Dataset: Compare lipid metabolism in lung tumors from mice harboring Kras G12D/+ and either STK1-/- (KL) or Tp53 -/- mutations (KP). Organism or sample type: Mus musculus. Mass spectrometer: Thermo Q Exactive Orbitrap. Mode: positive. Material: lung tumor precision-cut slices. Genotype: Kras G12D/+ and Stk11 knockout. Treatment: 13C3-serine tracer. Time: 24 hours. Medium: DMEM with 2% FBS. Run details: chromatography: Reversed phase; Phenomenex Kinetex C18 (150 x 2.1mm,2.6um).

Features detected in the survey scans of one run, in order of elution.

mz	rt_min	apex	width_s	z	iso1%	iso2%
1574.112	12.00	4.9e6	3	1	63	42
1408.112	12.00	4.0e6	4	1	84	-
1486.084	12.00	3.0e6	6	-	-	-
862.786	12.00	2.6e6	8	1	57	-
1457.080	12.00	2.5e6	6	-	-	-
1454.107	12.00	1.0e6	4	-	-	-
625.500	12.00	7.7e5	6	-	-	-
1550.108	12.01	5.5e6	7	1	84	71
872.761	12.01	4.2e6	7	-	-	-
906.791	12.01	3.3e6	8	-	-	-
712.528	12.01	3.1e6	5	-	-	-
846.754	12.01	2.2e6	6	-	-	-
793.568	12.01	1.8e6	8	1	79	-
720.609	12.01	1.6e6	4	-	-	-
974.817	12.01	1.5e6	6	1	67	-
738.541	12.01	1.5e6	4	-	-	-
605.550	12.01	1.3e6	8	1	40	-
843.585	12.01	1.3e6	5	-	-	-
755.540	12.01	1.2e6	8	-	-	-
903.811	12.01	1.0e6	3	-	-	-
1498.124	12.02	6.4e6	6	1	97	-
704.523	12.02	5.7e6	5	1	38	-
920.770	12.02	4.8e6	6	1	60	20
1462.122	12.02	4.7e6	5	1	89	-
1506.048	12.02	3.5e6	9	1	107	75
820.738	12.02	3.2e6	7	1	54	-
1512.099	12.02	3.1e6	4	1	77	-
868.642	12.02	2.7e6	4	1	45	-
750.543	12.02	2.5e6	3	1	52	-
577.519	12.02	1.2e6	6	-	-	-
970.786	12.02	1.2e6	6	-	-	-
1414.029	12.02	1.1e6	4	-	-	-
788.543	12.02	1.1e6	4	-	-	-
812.615	12.02	9.2e5	5	-	-	-
1532.062	12.03	2.5e6	4	1	81	73
700.528	12.03	1.5e6	5	-	-	-
896.770	12.03	8.0e5	4	-	-	-
858.601	12.04	7.6e6	6	1	53	16
709.555	12.04	5.0e6	4	1	48	-
714.619	12.04	4.2e6	5	1	55	-
